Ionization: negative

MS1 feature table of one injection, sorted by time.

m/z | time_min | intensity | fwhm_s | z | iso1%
681.451 | 16.33 | 4.3e1 | 4 | - | -
929.700 | 16.33 | 1.7e1 | 9 | - | -
395.264 | 16.34 | 3.7e1 | 11 | - | -
713.191 | 16.34 | 2.6e1 | 7 | - | -
951.804 | 16.34 | 2.3e1 | 5 | - | -
1129.830 | 16.34 | 1.3e1 | 3 | - | -
368.974 | 16.34 | 8.1e0 | 3 | - | -
845.628 | 16.35 | 4.3e1 | 6 | - | -
968.788 | 16.35 | 1.8e1 | 5 | - | -
715.510 | 16.35 | 1.8e1 | 4 | - | -
904.722 | 16.35 | 1.3e1 | 5 | - | -
760.627 | 16.35 | 1.3e1 | 2 | - | -
134.898 | 16.35 | 3.4e1 | 20 | - | -
445.091 | 16.36 | 5.4e1 | 2 | - | -
446.083 | 16.36 | 2.8e1 | 4 | - | -
144.925 | 16.38 | 4.4e1 | 19 | - | -
1147.864 | 16.38 | 3.5e1 | 4 | - | -
409.280 | 16.38 | 2.6e1 | 6 | - | -
1048.800 | 16.38 | 2.5e1 | 4 | - | -
1135.841 | 16.39 | 4.1e1 | 6 | - | -
806.642 | 16.39 | 3.5e1 | 7 | - | -
453.334 | 16.39 | 3.4e1 | 4 | - | -
785.432 | 16.39 | 2.0e1 | 5 | - | -
997.787 | 16.39 | 1.4e1 | 8 | - | -
1033.787 | 16.40 | 2.2e1 | 4 | - | -
1211.945 | 16.40 | 1.2e1 | 7 | - | -
141.928 | 16.40 | 1.1e1 | 3 | - | -
783.435 | 16.41 | 3.4e1 | 6 | - | -
759.618 | 16.41 | 2.1e1 | 3 | - | -
102.938 | 16.41 | 2.3e1 | 3 | - | -
1007.730 | 16.41 | 1.4e1 | 6 | - | -
1137.837 | 16.41 | 1.3e1 | 3 | - | -
670.500 | 16.42 | 2.6e1 | 4 | - | -
185.866 | 16.42 | 1.1e1 | 4 | - | -
745.441 | 16.42 | 1.0e1 | 4 | - | -
901.678 | 16.43 | 5.6e1 | 9 | - | -
481.337 | 16.43 | 4.6e1 | 6 | - | -
706.487 | 16.43 | 3.9e1 | 6 | - | -
1149.904 | 16.43 | 1.7e1 | 8 | - | -
774.495 | 16.43 | 1.3e1 | 5 | - | -
717.515 | 16.43 | 1.3e1 | 4 | - | -
1107.863 | 16.44 | 5.6e1 | 8 | - | -
437.336 | 16.44 | 5.0e1 | 3 | - | -
1122.837 | 16.44 | 2.7e1 | 8 | - | -
1102.826 | 16.44 | 2.0e1 | 4 | - | -
1034.784 | 16.44 | 1.5e1 | 8 | - | -
325.188 | 16.45 | 3.2e1 | 18 | - | -
951.780 | 16.45 | 2.9e1 | 7 | 1 | 59
114.939 | 16.45 | 2.7e1 | 14 | - | -
714.182 | 16.45 | 1.5e1 | 4 | - | -
860.627 | 16.45 | 1.0e1 | 3 | - | -
169.878 | 16.45 | 1.0e1 | 4 | - | -
160.921 | 16.45 | 1.0e1 | 3 | - | -
902.681 | 16.46 | 4.9e1 | 4 | - | -
1135.884 | 16.46 | 3.1e1 | 4 | - | -
628.451 | 16.46 | 2.4e1 | 6 | - | -
759.633 | 16.46 | 2.2e1 | 5 | - | -
197.858 | 16.46 | 1.0e1 | 3 | - | -
1008.735 | 16.46 | 1.0e1 | 3 | - | -
496.314 | 16.46 | 5.3e1 | 3 | - | -
479.341 | 16.46 | 3.1e1 | 7 | - | -
656.523 | 16.46 | 2.1e1 | 7 | - | -
182.988 | 16.46 | 9.7e0 | 5 | - | -
994.799 | 16.47 | 2.3e1 | 9 | - | -
669.511 | 16.48 | 5.2e1 | 7 | - | -
1091.835 | 16.48 | 2.7e1 | 4 | - | -
917.690 | 16.48 | 1.5e1 | 5 | - | -
998.800 | 16.48 | 1.2e1 | 5 | - | -
783.442 | 16.49 | 3.7e1 | 2 | - | -
198.869 | 16.49 | 2.2e1 | 15 | - | -
1149.868 | 16.49 | 2.2e1 | 4 | - | -
847.621 | 16.49 | 1.9e1 | 6 | - | -
1195.850 | 16.49 | 1.4e1 | 5 | - | -
409.282 | 16.50 | 2.3e1 | 7 | - | -
123.902 | 16.50 | 1.2e1 | 2 | - | -
887.687 | 16.51 | 5.1e1 | 8 | - | -
1211.907 | 16.51 | 1.9e1 | 4 | - | -
953.783 | 16.51 | 1.6e1 | 2 | - | -
1295.920 | 16.51 | 1.3e1 | 4 | - | -
803.563 | 16.51 | 2.2e1 | 8 | - | -
102.941 | 16.51 | 2.1e1 | 7 | - | -
1129.847 | 16.51 | 1.8e1 | 4 | 1 | 69
663.374 | 16.51 | 9.1e0 | 4 | - | -
832.631 | 16.52 | 2.5e1 | 4 | - | -
926.239 | 16.53 | 2.3e1 | 7 | - | -
661.348 | 16.53 | 1.3e1 | 4 | - | -
806.631 | 16.54 | 4.9e1 | 7 | - | -
705.501 | 16.54 | 2.5e1 | 4 | - | -
740.347 | 16.55 | 5.2e1 | 7 | - | -
485.289 | 16.55 | 5.0e1 | 3 | - | -
571.390 | 16.55 | 2.0e1 | 7 | - | -
999.824 | 16.55 | 1.6e1 | 8 | - | -
222.845 | 16.55 | 1.5e1 | 4 | - | -
486.305 | 16.55 | 1.5e1 | 7 | - | -
1011.812 | 16.55 | 1.5e1 | 5 | - | -
1099.847 | 16.55 | 1.5e1 | 8 | - | -
903.698 | 16.56 | 5.3e1 | 7 | - | -
846.615 | 16.56 | 4.1e1 | 4 | - | -
1148.866 | 16.56 | 3.8e1 | 5 | - | -
118.930 | 16.56 | 1.7e1 | 4 | - | -
1093.832 | 16.56 | 1.4e1 | 5 | - | -
697.489 | 16.57 | 4.5e1 | 6 | - | -
1440.016 | 16.57 | 1.7e1 | 7 | - | -
136.895 | 16.57 | 1.3e1 | 5 | - | -
425.112 | 16.57 | 1.2e1 | 5 | - | -
916.675 | 16.57 | 2.5e1 | 12 | - | -
1210.885 | 16.57 | 1.8e1 | 5 | - | -
714.492 | 16.57 | 1.6e1 | 6 | - | -
125.903 | 16.57 | 7.1e0 | 4 | - | -
1167.853 | 16.58 | 2.2e1 | 9 | - | -
1196.884 | 16.58 | 1.9e1 | 4 | - | -
438.340 | 16.58 | 1.8e1 | 4 | - | -
656.512 | 16.58 | 1.8e1 | 5 | - | -
199.856 | 16.59 | 5.5e1 | 3 | - | -
1210.918 | 16.59 | 2.0e1 | 6 | - | -
951.790 | 16.60 | 3.4e1 | 2 | - | -
573.715 | 16.60 | 3.0e1 | 3 | - | -
552.252 | 16.60 | 1.3e1 | 4 | - | -
1212.900 | 16.61 | 2.1e1 | 6 | - | -
1099.816 | 16.62 | 2.0e1 | 6 | - | -
1132.843 | 16.62 | 1.7e1 | 5 | - | -
101.934 | 16.62 | 5.1e1 | 26 | - | -
1089.846 | 16.62 | 3.2e1 | 6 | - | -
182.991 | 16.62 | 1.1e1 | 5 | - | -
904.695 | 16.63 | 4.1e1 | 3 | - | -
614.475 | 16.63 | 3.8e1 | 3 | - | -
831.627 | 16.63 | 3.8e1 | 3 | - | -
1149.840 | 16.63 | 2.9e1 | 3 | - | -
952.796 | 16.63 | 2.8e1 | 4 | - | -
201.857 | 16.63 | 2.7e1 | 5 | - | -
1118.850 | 16.63 | 2.6e1 | 7 | - | -
658.423 | 16.63 | 1.4e1 | 5 | - | -
481.333 | 16.64 | 3.1e1 | 5 | - | -
1136.874 | 16.64 | 3.0e1 | 4 | - | -
871.670 | 16.64 | 2.5e1 | 3 | - | -
909.722 | 16.64 | 2.4e1 | 4 | - | -
1115.844 | 16.64 | 2.4e1 | 6 | - | -
1135.844 | 16.65 | 5.5e1 | 11 | - | -
1148.872 | 16.65 | 5.4e1 | 4 | - | -
999.815 | 16.65 | 3.2e1 | 5 | - | -
889.684 | 16.66 | 4.2e1 | 5 | - | -
993.794 | 16.66 | 2.8e1 | 8 | - | -
923.670 | 16.66 | 1.8e1 | 3 | - | -
1354.007 | 16.66 | 1.1e1 | 4 | - | -
846.615 | 16.67 | 4.3e1 | 7 | - | -
806.617 | 16.67 | 3.8e1 | 7 | - | -
1268.933 | 16.67 | 2.1e1 | 7 | - | -
714.186 | 16.67 | 2.0e1 | 4 | - | -
715.529 | 16.67 | 1.8e1 | 3 | - | -
1001.264 | 16.68 | 1.8e1 | 6 | - | -
1205.822 | 16.68 | 1.6e1 | 7 | - | -
915.674 | 16.69 | 3.9e1 | 7 | 1 | 73
968.798 | 16.69 | 2.9e1 | 6 | - | -
1239.899 | 16.69 | 2.6e1 | 6 | - | -
1127.853 | 16.69 | 2.5e1 | 7 | - | -
1139.824 | 16.69 | 2.3e1 | 8 | - | -
1213.845 | 16.69 | 1.5e1 | 4 | - | -
1138.840 | 16.69 | 1.5e1 | 7 | - | -
1103.844 | 16.71 | 3.5e1 | 6 | - | -
912.710 | 16.71 | 2.3e1 | 5 | - | -
1011.784 | 16.71 | 1.8e1 | 4 | - | -
705.505 | 16.71 | 1.8e1 | 4 | - | -
1224.903 | 16.71 | 1.4e1 | 6 | - | -
1179.843 | 16.71 | 1.3e1 | 4 | - | -
1089.815 | 16.72 | 4.6e1 | 5 | - | -
964.765 | 16.72 | 4.3e1 | 3 | - | -
963.792 | 16.72 | 3.8e1 | 5 | - | -
479.323 | 16.72 | 3.0e1 | 4 | - | -
1150.842 | 16.72 | 2.8e1 | 5 | - | -
931.690 | 16.72 | 2.4e1 | 4 | - | -
293.182 | 16.73 | 5.7e1 | 23 | - | -
144.927 | 16.73 | 2.4e1 | 5 | - | -
819.624 | 16.73 | 1.4e1 | 4 | - | -
1136.844 | 16.73 | 4.5e1 | 5 | - | -
466.346 | 16.73 | 4.4e1 | 9 | - | -
199.854 | 16.73 | 3.9e1 | 7 | - | -
917.670 | 16.73 | 2.7e1 | 4 | - | -
1155.828 | 16.73 | 2.0e1 | 5 | - | -
915.685 | 16.74 | 4.6e1 | 4 | - | -
1131.855 | 16.74 | 3.3e1 | 4 | - | -
873.684 | 16.74 | 3.0e1 | 2 | - | -
1211.917 | 16.74 | 3.0e1 | 4 | - | -
926.229 | 16.74 | 2.7e1 | 5 | - | -
1084.772 | 16.74 | 1.5e1 | 3 | - | -
1088.824 | 16.74 | 1.3e1 | 5 | - | -
325.181 | 16.75 | 2.4e1 | 3 | - | -
1145.827 | 16.75 | 2.2e1 | 11 | - | -
423.328 | 16.76 | 5.6e1 | 5 | - | -
943.714 | 16.76 | 2.1e1 | 4 | - | -
102.933 | 16.76 | 1.6e1 | 5 | - | -
886.680 | 16.76 | 1.2e1 | 3 | - | -
951.775 | 16.77 | 5.2e1 | 8 | - | -
713.497 | 16.77 | 3.3e1 | 4 | - | -
1000.814 | 16.77 | 3.3e1 | 5 | - | -
1143.855 | 16.77 | 2.4e1 | 10 | - | -
899.703 | 16.77 | 2.3e1 | 7 | - | -
118.931 | 16.77 | 1.2e1 | 7 | - | -
1087.833 | 16.77 | 1.2e1 | 3 | - | -
1034.760 | 16.78 | 2.5e1 | 5 | - | -
1210.871 | 16.78 | 2.4e1 | 4 | - | -
